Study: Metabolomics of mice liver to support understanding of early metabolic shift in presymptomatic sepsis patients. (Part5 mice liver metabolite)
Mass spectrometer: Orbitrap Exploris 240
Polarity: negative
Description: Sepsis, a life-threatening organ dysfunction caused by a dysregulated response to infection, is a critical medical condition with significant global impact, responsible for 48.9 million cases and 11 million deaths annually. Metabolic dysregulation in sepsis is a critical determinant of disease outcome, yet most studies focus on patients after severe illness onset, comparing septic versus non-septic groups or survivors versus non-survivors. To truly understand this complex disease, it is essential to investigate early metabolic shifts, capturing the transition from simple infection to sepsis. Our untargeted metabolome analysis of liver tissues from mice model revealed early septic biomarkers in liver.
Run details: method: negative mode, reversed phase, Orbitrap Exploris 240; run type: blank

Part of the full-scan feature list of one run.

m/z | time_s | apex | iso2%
145.941 | 214 | 5.0e4 | -
101.934 | 216 | 1.0e5 | -
115.921 | 216 | 6.6e4 | -
163.897 | 216 | 6.5e4 | -
134.895 | 216 | 6.3e4 | -
99.926 | 216 | 5.9e4 | -
98.939 | 216 | 3.7e4 | -
208.935 | 217 | 3.4e4 | -
136.863 | 218 | 7.6e4 | -
455.787 | 219 | 3.9e4 | -
195.907 | 219 | 4.4e4 | -
119.908 | 222 | 7.2e4 | -
101.934 | 222 | 3.8e4 | -
657.717 | 226 | 4.2e4 | -
98.907 | 226 | 2.7e4 | -
136.863 | 227 | 8.7e4 | -
556.720 | 227 | 2.6e4 | -
134.895 | 229 | 2.8e4 | -
147.947 | 229 | 2.6e4 | -
119.907 | 229 | 6.7e4 | -
159.860 | 229 | 4.3e4 | -
115.921 | 229 | 3.9e4 | -
99.926 | 229 | 3.7e4 | -
218.868 | 229 | 3.4e4 | -
171.904 | 232 | 2.8e4 | -
115.921 | 235 | 3.8e4 | -
163.897 | 235 | 3.8e4 | -
98.939 | 235 | 2.6e4 | -
102.934 | 236 | 7.6e4 | -
238.858 | 241 | 4.0e4 | -
320.864 | 241 | 2.9e4 | -
302.874 | 241 | 2.6e4 | -
448.006 | 241 | 2.5e4 | -
265.015 | 241 | 1.1e5 | -
232.931 | 241 | 9.6e4 | -
213.918 | 241 | 8.9e4 | -
277.041 | 241 | 8.4e4 | -
298.050 | 241 | 7.9e4 | -
343.031 | 241 | 7.5e4 | -
448.212 | 241 | 7.1e4 | -
300.992 | 241 | 7.0e4 | -
231.054 | 241 | 6.8e4 | -
267.012 | 241 | 6.1e4 | -
302.063 | 241 | 5.5e4 | -
403.008 | 241 | 5.4e4 | -
203.890 | 241 | 5.0e4 | -
101.934 | 241 | 4.9e4 | -
302.989 | 241 | 4.8e4 | -
432.011 | 241 | 4.3e4 | -
134.895 | 241 | 4.3e4 | -
157.931 | 241 | 3.9e4 | -
223.073 | 241 | 3.9e4 | -
345.028 | 241 | 3.6e4 | -
143.952 | 241 | 3.5e4 | -
89.941 | 241 | 3.4e4 | -
543.158 | 241 | 3.2e4 | -
309.070 | 241 | 2.9e4 | -
327.084 | 241 | 2.8e4 | -
233.051 | 241 | 2.5e4 | -
189.940 | 241 | 2.5e4 | -
186.934 | 241 | 2.4e4 | -
398.006 | 241 | 2.4e4 | -
606.945 | 242 | 1.2e5 | 10
128.878 | 242 | 9.3e4 | -
276.052 | 242 | 8.4e4 | -
274.859 | 242 | 8.1e4 | -
294.088 | 242 | 7.6e4 | -
425.224 | 242 | 7.3e4 | -
283.077 | 242 | 6.7e4 | -
336.235 | 242 | 6.1e4 | -
370.196 | 242 | 5.7e4 | -
493.211 | 242 | 4.8e4 | -
248.887 | 242 | 4.5e4 | -
189.858 | 242 | 4.4e4 | -
339.838 | 242 | 4.3e4 | -
229.937 | 242 | 4.3e4 | -
197.890 | 242 | 4.1e4 | -
92.920 | 242 | 3.7e4 | -
185.947 | 242 | 3.6e4 | -
175.942 | 242 | 3.4e4 | -
352.054 | 242 | 3.3e4 | -
548.939 | 242 | 3.2e4 | -
149.887 | 242 | 3.2e4 | -
702.095 | 242 | 3.2e4 | -
288.081 | 242 | 3.1e4 | -
163.929 | 242 | 3.0e4 | -
185.845 | 242 | 2.6e4 | -
434.011 | 242 | 2.5e4 | -
338.830 | 242 | 2.5e4 | -
330.072 | 242 | 2.3e4 | -
164.836 | 243 | 6.2e4 | -
187.861 | 243 | 5.7e4 | -
183.848 | 243 | 5.1e4 | -
274.038 | 243 | 4.6e4 | -
153.900 | 243 | 3.5e4 | -
240.076 | 243 | 3.1e4 | -
210.884 | 243 | 2.6e4 | -
102.933 | 245 | 6.8e4 | -
141.912 | 248 | 7.4e4 | -
218.867 | 248 | 3.4e4 | -
221.877 | 248 | 2.4e4 | -
123.878 | 249 | 1.1e5 | -
242.887 | 249 | 8.8e4 | -
119.908 | 249 | 7.2e4 | -
101.934 | 249 | 4.0e4 | -
99.926 | 249 | 3.5e4 | -
130.936 | 249 | 3.3e4 | -
163.897 | 249 | 3.2e4 | -
115.921 | 249 | 3.0e4 | -
136.905 | 249 | 2.5e4 | -
228.897 | 250 | 3.2e4 | -
539.788 | 251 | 2.3e4 | -
498.785 | 252 | 6.7e4 | 79
309.856 | 252 | 5.1e4 | -
611.718 | 252 | 4.9e4 | -
654.720 | 252 | 3.3e4 | -
181.907 | 252 | 3.1e4 | -
102.934 | 252 | 8.3e4 | -
136.902 | 252 | 5.6e4 | -
646.686 | 252 | 4.5e4 | -
342.825 | 252 | 4.1e4 | -
469.781 | 252 | 4.0e4 | -
190.888 | 252 | 2.4e4 | -
352.854 | 253 | 1.2e5 | -
240.872 | 253 | 7.9e4 | -
125.899 | 253 | 6.5e4 | -
216.870 | 253 | 4.5e4 | -
208.935 | 253 | 2.3e4 | -
244.884 | 254 | 3.8e4 | -
156.895 | 255 | 3.9e4 | -
136.863 | 258 | 1.2e5 | -
212.882 | 258 | 3.8e4 | -
210.884 | 258 | 3.5e4 | -
599.718 | 258 | 2.7e4 | -
153.900 | 259 | 4.3e4 | -
305.860 | 259 | 2.6e4 | -
334.838 | 259 | 2.5e4 | -
316.801 | 259 | 3.3e4 | -
98.907 | 262 | 3.7e4 | -
253.965 | 264 | 4.4e4 | -
157.863 | 265 | 5.6e4 | -
255.861 | 265 | 3.3e4 | -
295.882 | 265 | 5.6e4 | -
218.868 | 267 | 2.9e4 | -
191.020 | 270 | 4.7e4 | -
227.905 | 270 | 3.4e4 | -
298.835 | 275 | 2.4e4 | -
340.854 | 277 | 3.9e4 | -
509.797 | 277 | 3.2e4 | -
216.872 | 280 | 3.4e4 | -
332.796 | 281 | 2.4e4 | -
185.884 | 283 | 3.8e4 | -
134.047 | 283 | 2.5e4 | -
252.830 | 286 | 2.8e4 | -
137.036 | 288 | 2.9e4 | -
267.848 | 289 | 4.6e4 | -
420.841 | 291 | 3.3e4 | -
247.962 | 302 | 3.5e4 | -
133.907 | 303 | 1.2e5 | -
165.844 | 304 | 9.7e4 | -
285.853 | 304 | 6.3e4 | -
229.902 | 304 | 5.0e4 | -
232.859 | 304 | 4.3e4 | -
218.868 | 304 | 3.3e4 | -
199.805 | 304 | 8.4e4 | -
227.905 | 304 | 7.5e4 | -
257.819 | 305 | 1.0e5 | -
255.822 | 305 | 9.2e4 | -
103.040 | 305 | 4.4e4 | -
259.816 | 305 | 3.4e4 | -
556.719 | 307 | 3.4e4 | -
247.885 | 307 | 2.7e4 | -
227.901 | 309 | 3.1e4 | -
325.833 | 309 | 2.5e4 | -
273.065 | 310 | 2.5e4 | -
330.827 | 310 | 2.4e4 | -
408.789 | 312 | 3.1e4 | -
495.791 | 312 | 2.7e4 | -
297.827 | 312 | 5.2e4 | -
316.801 | 313 | 4.8e4 | -
437.814 | 315 | 2.3e4 | -
298.835 | 316 | 3.7e4 | -
453.786 | 317 | 8.0e4 | -
494.790 | 317 | 9.1e4 | -
265.851 | 321 | 6.8e4 | -
233.861 | 321 | 4.7e4 | -
375.843 | 322 | 3.1e4 | -
534.780 | 322 | 2.6e4 | -
230.843 | 322 | 1.1e5 | -
159.897 | 322 | 4.3e4 | -
211.831 | 323 | 3.2e4 | -
147.947 | 323 | 2.5e4 | -
228.846 | 324 | 1.2e5 | -
283.856 | 324 | 1.0e5 | -
157.899 | 324 | 7.9e4 | -
279.906 | 324 | 6.9e4 | -
224.895 | 324 | 6.8e4 | -
169.925 | 324 | 5.6e4 | -
185.875 | 324 | 5.5e4 | -
163.897 | 324 | 5.0e4 | -
